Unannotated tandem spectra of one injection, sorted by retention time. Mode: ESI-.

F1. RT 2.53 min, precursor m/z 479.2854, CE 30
strong (>30%): 280.2362 281.2391 282.2418
medium (5-30%): 78.9586 152.9957 171.0064 279.2329
weak (<5%): 140.0112 196.0376 197.0419 198.0418 216.0526 405.2614

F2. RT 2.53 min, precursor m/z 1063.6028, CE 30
strong (>30%): 279.2328 476.2782
medium (5-30%): 407.2917 408.2953 544.2654
weak (<5%): 96.8937 99.0423 121.9409 144.9646 152.9953 315.3147 325.0407 402.0371 406.7760 406.8097 443.3058 550.4486 701.8405

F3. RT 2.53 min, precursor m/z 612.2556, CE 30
strong (>30%): 279.2328 476.2783
medium (5-30%): 196.0377
weak (<5%): 139.9851 152.9954 408.2942 485.2848 486.2854 544.2654

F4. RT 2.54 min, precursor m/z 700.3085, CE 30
strong (>30%): 112.9854
medium (5-30%): 148.8129 148.8223 148.8323 148.8425 148.8513
weak (<5%): 80.0214 125.8425 128.0911 148.8607 148.8706 264.8376 279.2331 376.9339 401.9990 455.9250 485.2839 523.8613

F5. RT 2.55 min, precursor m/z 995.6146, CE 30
strong (>30%): 279.2328
medium (5-30%): 476.2781
weak (<5%): 196.0380 214.0484

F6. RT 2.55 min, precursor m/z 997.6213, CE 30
strong (>30%): 279.2329 280.2363
medium (5-30%): 152.9954 196.0381 281.2396 433.2368 476.2787 477.2818 478.2859
weak (<5%): 169.1911 214.0482 291.1218 322.7879 339.2802 353.3889 439.9263 444.7741 686.5257 820.5936

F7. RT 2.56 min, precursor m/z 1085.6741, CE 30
strong (>30%): 279.2331 280.2361 504.3096 505.3128 506.3161
medium (5-30%): 95.8912 96.0909 126.9848 164.8674 174.9924 276.9380 281.2390 406.9272 515.3285 1065.2285

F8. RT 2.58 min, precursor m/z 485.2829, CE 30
strong (>30%): 485.2827
weak (<5%): 485.2000 485.2174 485.3659

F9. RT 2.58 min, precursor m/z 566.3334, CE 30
strong (>30%): 279.2329 280.2363 281.2391 506.3154
medium (5-30%): 224.0691
weak (<5%): 225.0728 226.0744 242.0798 485.2816 504.3096 505.3127

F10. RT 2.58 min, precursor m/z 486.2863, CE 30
strong (>30%): 486.2858
weak (<5%): 486.2027 486.3687

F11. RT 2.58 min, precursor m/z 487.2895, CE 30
strong (>30%): 487.2890
weak (<5%): 103.0182 187.7755 228.1049 342.3073 373.2644 419.3816

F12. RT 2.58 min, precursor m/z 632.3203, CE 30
strong (>30%): 112.9854
medium (5-30%): 279.2328
weak (<5%): 504.3094

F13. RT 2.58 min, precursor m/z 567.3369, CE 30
strong (>30%): 279.2330 280.2363 281.2391 282.2420 507.3176
medium (5-30%): 100.9334 158.9753 506.3162
weak (<5%): 76.8724 176.9856 182.8475 224.0690 225.0729 226.0734 255.2308 430.8663 486.2855 505.3137 528.3640

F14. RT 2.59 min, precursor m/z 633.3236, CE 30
strong (>30%): 112.9854
medium (5-30%): 113.9885 279.2333
weak (<5%): 158.1616 205.7956 280.2357 353.1016 368.0775 485.2854 583.8923

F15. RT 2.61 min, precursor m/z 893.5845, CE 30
strong (>30%): 485.2825
weak (<5%): 88.9031 130.8917 145.9664 193.8122 204.0214 358.2735 388.4663 464.8228 768.0981

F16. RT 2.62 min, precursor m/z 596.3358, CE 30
strong (>30%): 96.9596 152.9956 279.2327 280.2363 315.0481 375.1803 596.3350
medium (5-30%): 80.8852 140.1655 155.0331 167.2039 167.7973 181.0061 221.1541 241.0119 316.0520 357.8307 362.1710 408.8843

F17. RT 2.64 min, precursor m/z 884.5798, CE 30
strong (>30%): 279.2328
medium (5-30%): 476.2780
weak (<5%): 196.0380 214.0486 297.2440 407.2921

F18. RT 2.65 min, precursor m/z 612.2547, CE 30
strong (>30%): 279.2329 476.2780
medium (5-30%): 196.0378 544.2653
weak (<5%): 152.9955 214.0486 408.2946 486.2856

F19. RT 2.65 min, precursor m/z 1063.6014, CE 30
strong (>30%): 279.2328 476.2786
medium (5-30%): 152.9955 407.2927 408.2946 544.2661
weak (<5%): 84.0707 92.9116 101.8547 201.2489 207.7610 312.2991 329.2441 638.0743 1002.5915

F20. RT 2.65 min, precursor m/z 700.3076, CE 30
strong (>30%): 112.9855
weak (<5%): 105.0905 180.9731 265.2823 269.3173 279.2332 503.9719

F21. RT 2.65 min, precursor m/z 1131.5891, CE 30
strong (>30%): 279.2329 476.2776
medium (5-30%): 123.1405 128.9284 191.1175 200.0599 240.0867 283.3359 351.3631 388.3867 459.7723 544.2665 589.3254 645.8994 751.8298 835.1526 934.9049 1126.6162

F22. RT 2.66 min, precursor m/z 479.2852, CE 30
strong (>30%): 280.2364 281.2393 282.2420
medium (5-30%): 148.8102 148.8186 148.8266 148.8357 148.8438 148.8518 152.9955 171.0063 279.2328
weak (<5%): 78.9588 140.0117 148.8600 196.0372 197.0416 213.2101 333.3466

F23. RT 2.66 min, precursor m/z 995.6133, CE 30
strong (>30%): 279.2328
medium (5-30%): 476.2781
weak (<5%): 196.0379 214.0484 407.2923 408.2947

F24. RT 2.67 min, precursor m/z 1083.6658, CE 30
strong (>30%): 279.2328 504.3097
weak (<5%): 92.8805 193.1349 405.6804 405.7986 788.3062

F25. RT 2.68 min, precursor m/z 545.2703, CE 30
strong (>30%): 279.2328 280.2363
medium (5-30%): 196.0384 477.2814
weak (<5%): 152.9956 214.0478

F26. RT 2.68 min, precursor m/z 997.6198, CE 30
strong (>30%): 279.2326 280.2363
medium (5-30%): 112.8519 136.0276 139.1408 145.1523 152.9952 156.8457 281.2390 444.0965 476.2780 477.2813 478.2827 497.4292 768.4318

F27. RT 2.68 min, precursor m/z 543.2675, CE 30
strong (>30%): 407.2914
medium (5-30%): 145.0611
weak (<5%): 100.0797 117.0703 127.0509 135.0293 162.9054 190.2413 226.7684 308.6732 339.2005 345.2939 356.0824 389.2810 492.2815

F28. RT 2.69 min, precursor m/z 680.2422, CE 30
strong (>30%): 279.2329 476.2784
medium (5-30%): 112.9853 148.8189 148.8266 148.8362 148.8464 148.8539 408.2961 544.2665
weak (<5%): 82.8671 145.1389 148.8093 148.8624 148.9133 196.0377 255.9171 485.2842

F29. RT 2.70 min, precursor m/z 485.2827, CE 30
strong (>30%): 485.2827
weak (<5%): 485.2000 485.2170 485.3658

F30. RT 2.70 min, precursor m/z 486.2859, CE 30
strong (>30%): 486.2860
weak (<5%): 486.3679

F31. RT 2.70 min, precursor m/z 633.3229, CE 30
strong (>30%): 112.9854
medium (5-30%): 113.9885 505.3143
weak (<5%): 79.9683 96.0019 151.0274 199.1954 221.2160 343.2787 589.1598

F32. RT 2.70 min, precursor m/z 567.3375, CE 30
strong (>30%): 279.2329 280.2364 281.2394 282.2417
medium (5-30%): 100.9332 158.9751 390.2395 486.2865 507.3166
weak (<5%): 99.9220 108.8836 127.8331 146.9321 189.8713 310.2166

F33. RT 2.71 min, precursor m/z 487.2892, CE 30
strong (>30%): 487.2890
weak (<5%): 140.8861 222.0501 275.3226 408.9058 453.8444

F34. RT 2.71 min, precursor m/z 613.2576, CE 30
strong (>30%): 279.2327 280.2362 477.2811
medium (5-30%): 196.0378 244.2261 434.1502 440.3384 476.2788 486.2836 504.5271 545.2670
weak (<5%): 87.9464

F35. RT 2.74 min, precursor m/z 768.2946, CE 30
strong (>30%): 112.9854
medium (5-30%): 180.9727
weak (<5%): 75.9944 77.9525

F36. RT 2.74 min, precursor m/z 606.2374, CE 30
strong (>30%): 298.0007 560.2309
medium (5-30%): 124.0111 196.0380 241.8960 264.2968 295.9864 348.6766 353.0614 361.6515 382.8517 399.1628 492.2497 514.2263

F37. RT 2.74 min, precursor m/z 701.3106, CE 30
strong (>30%): 112.9855
medium (5-30%): 145.0613 305.0142 372.2339 393.9707 497.9593 548.5859 597.7425 669.7389

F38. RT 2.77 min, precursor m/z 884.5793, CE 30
strong (>30%): 279.2329 476.2780
medium (5-30%): 112.9853 405.2635
weak (<5%): 172.9320 297.2448 332.6856 394.3225 514.8336 756.4560 878.0856

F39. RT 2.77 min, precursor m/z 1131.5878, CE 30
strong (>30%): 279.2328 476.2787
medium (5-30%): 90.0205 101.9795 102.1173 128.9719 134.0507 254.0968 301.1613 405.6704 544.2651 941.3090

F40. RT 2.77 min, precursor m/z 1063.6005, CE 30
strong (>30%): 279.2328 476.2774
medium (5-30%): 101.1100 151.1074 216.8677 259.3152 266.3169 351.8392 380.3704 407.7724 651.0735 720.7068 925.0878

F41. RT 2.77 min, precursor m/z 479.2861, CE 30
strong (>30%): 280.2363 281.2390 282.2419
medium (5-30%): 78.9584 152.9957 178.9077 279.2330 344.0444

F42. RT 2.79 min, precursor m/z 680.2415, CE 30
strong (>30%): 279.2329 476.2782
medium (5-30%): 112.9854 196.0379 408.2954 544.2655
weak (<5%): 113.0587 152.9954 277.1320

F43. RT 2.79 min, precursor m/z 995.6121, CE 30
strong (>30%): 279.2328
medium (5-30%): 476.2766
weak (<5%): 96.0517 184.8376 193.7899 223.7695 305.3607 405.7561 408.2946 424.4808 578.3332 651.3285 682.8438 833.8714

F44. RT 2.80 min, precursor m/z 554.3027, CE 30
strong (>30%): 279.2329
medium (5-30%): 486.2868 504.3103
weak (<5%): 224.0701 337.0215 348.2902

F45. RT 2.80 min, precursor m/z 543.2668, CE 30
strong (>30%): 407.2915
medium (5-30%): 127.0511 339.1998
weak (<5%): 216.7751 340.7950 363.2996 389.2809 425.2272 439.8232 447.3834 480.0176

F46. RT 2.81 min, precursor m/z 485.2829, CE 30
strong (>30%): 485.2826
weak (<5%): 485.1995 485.3654

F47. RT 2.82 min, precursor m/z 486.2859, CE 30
strong (>30%): 486.2859
weak (<5%): 486.2022 486.3678

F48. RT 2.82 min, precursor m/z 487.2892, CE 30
strong (>30%): 487.2889
weak (<5%): 87.9374 94.9608 110.8857 138.0543 156.0571 178.9709 246.7428 251.9725 381.1005 473.0644

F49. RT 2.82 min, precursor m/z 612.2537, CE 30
strong (>30%): 279.2328 476.2779
medium (5-30%): 152.9955 544.2659
weak (<5%): 196.0379 214.0486 408.2951 486.2869

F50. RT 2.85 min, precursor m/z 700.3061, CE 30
strong (>30%): 112.9855
weak (<5%): 180.9730 239.1994 249.2765 339.9234 408.1364 442.9130 517.6924 614.9898 642.8365 689.1765

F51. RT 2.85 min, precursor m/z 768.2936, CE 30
strong (>30%): 112.9854
medium (5-30%): 77.0003 167.1192 180.9726 266.2802 408.7933
weak (<5%): 101.1301

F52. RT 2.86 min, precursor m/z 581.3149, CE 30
strong (>30%): 485.2827
weak (<5%): 116.1094 333.1532 371.1527

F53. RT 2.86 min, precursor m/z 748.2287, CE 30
strong (>30%): 279.2328 476.2780
medium (5-30%): 136.0813 195.2494 212.8262 544.2662 621.5240

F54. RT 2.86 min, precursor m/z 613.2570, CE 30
strong (>30%): 279.2337 280.2359 477.2821
medium (5-30%): 137.8686 152.9959 214.0493 233.8230 272.1990 372.0297 404.0569 545.2692

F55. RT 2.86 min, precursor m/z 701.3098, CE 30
strong (>30%): 112.9855
medium (5-30%): 108.0165 116.8952 168.9526 294.9340 391.9469 407.3362 438.0785 543.4431

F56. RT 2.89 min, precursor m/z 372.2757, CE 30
strong (>30%): 81.9380 85.0207 109.0458 146.1811 159.2073 162.0031 163.8000 290.1776 332.0359

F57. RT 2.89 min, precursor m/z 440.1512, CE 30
strong (>30%): 99.9257 100.9335 116.9281 395.1534
medium (5-30%): 84.8701 144.9232 393.9397

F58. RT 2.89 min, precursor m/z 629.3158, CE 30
strong (>30%): 112.9855 148.8176 148.8231 148.8286 148.8360 148.8412 148.8473 485.2820
medium (5-30%): 85.0136 148.8116 148.8534 279.2339 351.1356 366.3134 383.1786 421.7338

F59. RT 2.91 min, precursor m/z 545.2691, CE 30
strong (>30%): 279.2326 280.2364
medium (5-30%): 152.9955 477.2816
weak (<5%): 120.9023 185.9801 217.2384 367.0633 460.8101

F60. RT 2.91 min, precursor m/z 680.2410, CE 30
strong (>30%): 279.2329 476.2778
medium (5-30%): 77.9741 112.9856 408.2967 502.9867 544.2689
weak (<5%): 75.9826 84.1101 103.0917 144.9741 196.0384 372.0219 501.3468 601.1536

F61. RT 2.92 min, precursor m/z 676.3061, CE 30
strong (>30%): 112.9854
weak (<5%): 255.2327

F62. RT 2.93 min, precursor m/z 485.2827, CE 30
strong (>30%): 485.2826
weak (<5%): 485.2016 485.3659

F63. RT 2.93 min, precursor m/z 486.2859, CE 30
strong (>30%): 486.2860

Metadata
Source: Helicoverpa armigera
MS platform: Thermo Fusion Tribrid Orbitrap
Preparation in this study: Lipids extracted from whole larvae with MTBE/methanol/water (Matyash); reversed-phase UPLC, Orbitrap Fusion Tribrid, ESI positive and negative modes, MS1 120,000 resolution, data-dependent MS/MS.
Material: whole larvae
Method: negative mode
Time: early response (0.5-6 h)
Treatment: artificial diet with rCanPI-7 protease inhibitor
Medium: artificial diet
Dataset: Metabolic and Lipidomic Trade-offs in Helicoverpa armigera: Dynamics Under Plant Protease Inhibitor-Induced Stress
